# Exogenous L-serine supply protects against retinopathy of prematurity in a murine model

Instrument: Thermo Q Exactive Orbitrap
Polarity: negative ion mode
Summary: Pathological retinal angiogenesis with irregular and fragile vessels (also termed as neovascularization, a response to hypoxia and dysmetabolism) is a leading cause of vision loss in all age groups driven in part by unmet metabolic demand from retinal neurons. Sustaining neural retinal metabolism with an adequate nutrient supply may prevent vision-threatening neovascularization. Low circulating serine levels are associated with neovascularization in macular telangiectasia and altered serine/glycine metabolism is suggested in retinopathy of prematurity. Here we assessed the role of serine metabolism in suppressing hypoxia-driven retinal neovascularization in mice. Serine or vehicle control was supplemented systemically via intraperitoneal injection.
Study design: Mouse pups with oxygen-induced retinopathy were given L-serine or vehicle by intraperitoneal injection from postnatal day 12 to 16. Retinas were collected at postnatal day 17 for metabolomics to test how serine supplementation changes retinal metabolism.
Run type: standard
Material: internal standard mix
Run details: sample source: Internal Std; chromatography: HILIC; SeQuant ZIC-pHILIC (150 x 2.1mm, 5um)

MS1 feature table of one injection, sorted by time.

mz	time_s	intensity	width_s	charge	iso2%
282.110	60	3.2e4	72	-	-
280.131	60	1.5e4	46	-	-
265.120	60	1.4e4	10	-	-
242.079	60	1.1e4	10	-	-
122.054	61	3.8e4	156	-	-
137.071	61	3.1e4	61	-	-
240.099	61	3.1e4	74	-	-
152.082	61	2.7e4	81	-	-
239.068	61	2.1e4	64	-	-
74.024	61	2.0e4	56	-	-
280.094	61	1.9e4	48	-	-
157.274	61	1.7e4	188	-	-
134.008	61	1.6e4	31	-	-
211.081	61	1.4e4	10	-	-
203.104	61	1.2e4	20	-	-
177.040	63	3.2e4	69	-	-
93.045	63	3.1e4	149	-	-
85.039	63	2.0e4	16	-	-
93.019	63	1.9e4	59	-	-
109.019	63	1.9e4	16	-	-
132.030	63	1.6e4	53	-	-
97.003	64	2.6e4	17	-	-
84.463	64	2.1e4	16	-	-
133.998	64	2.0e4	25	-	-
202.109	64	1.9e4	141	-	-
216.051	64	1.4e4	28	-	-
172.087	64	1.0e4	22	-	-
244.083	65	2.3e4	104	-	-
182.056	65	1.1e4	16	-	-
145.039	65	1.0e4	14	-	-
180.076	66	4.0e4	159	-	-
185.057	66	3.5e4	22	-	-
176.093	66	3.3e4	57	-	-
206.067	66	3.1e4	78	-	-
83.037	66	2.6e4	37	-	-
254.115	66	2.0e4	65	-	-
162.041	66	2.0e4	70	-	-
184.070	66	1.9e4	34	-	-
143.081	66	1.8e4	43	-	-
232.119	66	1.7e4	42	-	-
231.088	66	1.6e4	55	-	-
215.076	66	1.3e4	21	-	-
284.126	66	1.3e4	21	-	-
117.927	66	1.3e4	13	-	-
145.082	66	9.4e3	10	-	-
92.008	66	9.2e3	20	-	-
255.306	66	9.0e3	7	-	-
94.996	68	3.8e4	62	-	-
84.044	68	3.7e4	182	-	-
120.043	68	3.5e4	7	-	-
149.034	68	2.8e4	21	-	-
175.098	68	2.5e4	56	-	-
84.463	68	2.5e4	8	-	-
270.110	68	2.4e4	21	-	-
168.076	68	2.3e4	81	-	-
163.069	68	2.2e4	83	-	-
186.041	68	2.2e4	87	-	-
125.054	68	2.0e4	52	-	-
189.040	68	1.9e4	96	-	-
217.091	68	1.8e4	69	-	-
99.055	68	1.8e4	184	-	-
73.028	68	1.6e4	19	-	-
168.040	68	1.6e4	10	-	-
573.858	68	1.6e4	8	-	-
82.953	68	1.5e4	25	-	-
130.027	68	1.5e4	10	-	-
201.096	68	1.4e4	21	-	-
192.051	68	1.4e4	13	-	-
180.040	68	1.3e4	14	-	-
198.041	68	1.2e4	31	-	-
238.109	68	1.2e4	36	-	-
101.034	68	1.1e4	12	-	-
109.003	69	1.3e4	16	-	-
109.060	70	1.9e4	37	-	-
826.362	70	1.3e4	9	-	-
212.834	70	1.1e4	10	-	-
192.096	70	8.2e3	9	-	-
215.104	72	3.4e4	18	-	-
188.082	72	2.9e4	63	-	-
129.032	72	1.6e4	41	-	-
154.040	72	1.6e4	30	-	-
183.030	72	1.5e4	13	-	-
227.093	72	1.5e4	14	-	-
108.046	72	1.3e4	13	-	-
161.054	72	1.3e4	14	-	-
206.104	72	1.3e4	13	-	-
171.030	72	1.1e4	13	-	-
309.152	73	1.5e4	20	-	-
100.655	73	1.2e4	22	-	-
255.158	73	1.1e4	21	-	-
88.467	74	1.6e4	17	-	-
121.003	74	1.4e4	16	-	-
308.126	74	1.4e4	10	-	-
209.057	74	1.3e4	36	-	-
283.349	74	8.4e3	13	-	-
156.040	76	1.2e4	9	-	-
145.059	77	1.8e4	156	-	-
143.081	78	2.0e4	70	-	-
145.019	78	1.1e4	37	-	-
233.923	80	1.8e4	107	-	-
178.982	80	1.7e4	15	-	-
323.168	80	1.0e4	8	-	-
82.048	81	1.9e4	19	-	-
256.120	81	1.6e4	16	-	-
134.972	81	1.3e4	53	-	-
257.078	81	1.2e4	19	-	-
221.030	82	1.7e4	69	-	-
121.028	84	1.4e4	41	-	-
84.464	85	2.5e4	16	-	-
124.058	85	2.4e4	73	-	-
205.108	85	2.3e4	157	-	-
217.108	85	2.3e4	98	-	-
146.048	85	2.0e4	14	-	-
162.049	85	1.3e4	10	-	-
244.094	85	1.3e4	12	-	-
76.981	85	1.1e4	101	-	-
107.063	85	8.6e3	24	-	-
231.099	86	3.6e4	171	-	-
227.068	86	2.9e4	124	-	-
132.030	86	2.1e4	16	-	-
191.075	86	2.1e4	115	-	-
188.065	86	2.0e4	63	-	-
107.060	86	2.0e4	16	-	-
281.115	86	1.8e4	70	-	-
83.043	86	1.6e4	16	-	-
236.093	86	1.5e4	53	-	-
271.094	86	1.3e4	25	-	-
131.062	86	1.3e4	69	-	-
103.039	86	1.3e4	14	-	-
353.867	86	1.2e4	16	-	-
305.126	86	1.1e4	23	-	-
240.088	88	3.5e4	92	-	-
187.098	88	3.2e4	154	-	-
132.019	88	2.9e4	18	-	-
96.044	88	2.4e4	18	-	-
185.069	88	2.4e4	98	-	-
245.115	88	2.1e4	57	-	-
259.094	88	2.1e4	76	-	-
296.126	88	2.0e4	74	-	-
221.805	88	1.7e4	8	-	-
148.087	88	1.4e4	8	-	-
213.096	88	1.3e4	23	-	-
188.045	88	1.1e4	15	-	-
258.099	88	1.0e4	20	-	-
210.913	88	1.0e4	18	-	-
183.051	88	9.6e3	19	-	-
218.067	89	3.3e4	90	-	-
203.056	89	3.1e4	100	-	-
135.019	89	3.0e4	19	-	-
180.040	89	1.9e4	19	-	-
85.003	89	1.7e4	12	-	-
261.110	89	1.6e4	24	-	-
78.365	91	2.3e4	41	-	-
211.081	91	1.6e4	24	-	-
271.130	91	1.4e4	39	-	-
187.169	91	8.6e3	8	-	-
254.220	92	1.2e4	23	-	-
323.168	92	9.7e3	9	-	-
154.040	93	1.4e4	17	-	-
276.099	93	1.3e4	18	-	-
171.030	93	1.1e4	29	-	-
234.920	93	1.0e4	14	-	-
125.899	95	2.2e4	37	-	-
194.056	95	9.3e3	11	-	-
283.350	95	8.0e3	7	-	-
134.863	96	1.1e4	16	-	-
226.092	97	1.6e4	57	-	-
215.076	97	1.1e4	15	-	-
283.177	97	9.6e3	20	-	-
212.833	99	1.1e4	8	-	-
192.077	100	2.4e4	100	-	-
153.066	100	2.0e4	136	-	-
109.060	100	1.9e4	26	-	-
183.010	100	1.5e4	29	-	-
201.096	100	1.5e4	5	-	-
204.051	100	1.4e4	91	-	-
233.984	100	9.5e3	19	-	-
192.088	101	3.1e4	167	-	-
207.088	101	3.0e4	88	-	-
167.056	101	2.7e4	188	-	-
148.070	101	2.7e4	84	-	-
160.087	101	2.3e4	43	-	-
110.071	101	2.0e4	32	-	-
221.803	101	1.9e4	85	-	-
178.097	101	1.9e4	168	-	-
221.103	101	1.7e4	53	-	-
238.109	101	1.7e4	14	-	-
232.119	101	1.6e4	16	-	-
148.087	101	1.6e4	5	-	-
206.104	101	1.3e4	31	-	-
291.110	101	1.3e4	32	-	-
146.048	101	1.2e4	28	-	-
255.158	101	9.0e3	16	-	-
172.070	103	4.2e4	188	-	-
176.045	103	3.4e4	11	-	-
137.054	103	2.9e4	99	-	-
141.019	103	2.9e4	57	-	-
214.109	103	2.8e4	15	-	-
222.077	103	2.7e4	63	-	-
241.120	103	2.2e4	28	-	-
